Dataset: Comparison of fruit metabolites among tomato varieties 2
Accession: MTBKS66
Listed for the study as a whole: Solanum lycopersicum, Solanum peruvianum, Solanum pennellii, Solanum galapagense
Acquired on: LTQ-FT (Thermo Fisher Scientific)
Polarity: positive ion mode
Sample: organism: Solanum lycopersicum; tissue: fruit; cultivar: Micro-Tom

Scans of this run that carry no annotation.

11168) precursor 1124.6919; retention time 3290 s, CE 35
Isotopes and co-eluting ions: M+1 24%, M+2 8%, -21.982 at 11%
864.546 (2), 899.508 (2), 994.660 (3), 995.591 (7), 1038.022 (2), 1038.722 (3), 1062.846 (1), 1065.751 (22), 1066.599 (100), 1067.542 (4), 1095.869 (2), 1096.650 (3), 1105.803 (4), 1106.592 (29)

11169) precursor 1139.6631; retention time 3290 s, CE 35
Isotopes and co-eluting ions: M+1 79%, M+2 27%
914.484 (2), 1010.466 (4), 1053.506 (3), 1077.665 (1), 1081.557 (100), 1082.557 (3), 1111.561 (3), 1121.570 (41), 1122.537 (1)

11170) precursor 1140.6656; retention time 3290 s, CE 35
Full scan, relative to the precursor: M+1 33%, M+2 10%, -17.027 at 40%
915.411 (1), 1011.577 (4), 1054.583 (2), 1082.446 (100), 1083.550 (2), 1112.474 (2), 1121.748 (5), 1122.617 (36)

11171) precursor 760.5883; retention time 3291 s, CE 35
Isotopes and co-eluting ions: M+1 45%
341.065 (27), 503.778 (28), 504.889 (41), 513.315 (36), 547.213 (100), 553.385 (71), 574.347 (30), 617.675 (47), 619.325 (65), 620.823 (23), 634.860 (34), 714.515 (29), 743.062 (59), 744.611 (22)

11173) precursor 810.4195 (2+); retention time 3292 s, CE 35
666.154 (24), 680.064 (92), 722.367 (13), 723.062 (13), 736.290 (100), 736.978 (97), 787.779 (18), 788.520 (20), 793.156 (14), 994.416 (9), 1065.366 (13), 1164.528 (29), 1165.471 (17), 1221.541 (12)

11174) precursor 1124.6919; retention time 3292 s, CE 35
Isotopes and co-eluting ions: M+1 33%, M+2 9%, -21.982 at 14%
864.586 (2), 899.551 (1), 949.743 (1), 994.839 (2), 995.647 (5), 1038.587 (3), 1062.775 (1), 1066.514 (100), 1067.523 (3), 1096.690 (3), 1106.524 (25)

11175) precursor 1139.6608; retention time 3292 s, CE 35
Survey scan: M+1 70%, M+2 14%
879.582 (1), 914.474 (2), 1010.521 (4), 1053.585 (4), 1081.541 (100), 1082.555 (3), 1111.497 (2), 1121.564 (40), 1122.606 (2)

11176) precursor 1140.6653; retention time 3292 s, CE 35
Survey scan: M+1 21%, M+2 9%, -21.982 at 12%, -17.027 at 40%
914.552 (1), 1010.628 (2), 1011.561 (4), 1053.644 (2), 1054.560 (3), 1081.562 (62), 1082.568 (100), 1083.550 (2), 1111.674 (1), 1112.567 (3), 1121.558 (23), 1122.568 (41), 1123.530 (2)

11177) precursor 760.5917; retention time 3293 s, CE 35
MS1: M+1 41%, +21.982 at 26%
281.129 (56), 283.344 (32), 340.921 (35), 415.280 (59), 482.133 (33), 496.211 (72), 504.556 (74), 547.279 (100), 575.431 (34), 577.464 (33), 599.738 (38), 615.451 (40), 616.456 (81), 663.026 (32)

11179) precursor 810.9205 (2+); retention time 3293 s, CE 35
665.777 (6), 680.067 (49), 680.912 (7), 722.614 (15), 736.544 (100), 737.383 (10), 787.951 (14), 788.647 (11), 793.644 (8), 994.439 (6), 1065.414 (8), 1164.536 (16), 1165.575 (9), 1221.477 (6)

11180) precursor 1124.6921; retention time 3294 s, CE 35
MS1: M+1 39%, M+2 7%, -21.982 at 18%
864.556 (3), 899.548 (2), 949.606 (1), 994.556 (3), 995.575 (7), 1037.673 (1), 1038.620 (4), 1062.635 (1), 1065.777 (31), 1066.651 (100), 1067.655 (4), 1096.667 (4), 1106.064 (12), 1106.699 (18)

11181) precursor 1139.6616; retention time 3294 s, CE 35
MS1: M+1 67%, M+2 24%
914.538 (1), 1010.449 (4), 1053.551 (3), 1081.521 (100), 1082.642 (2), 1111.552 (3), 1121.592 (39)
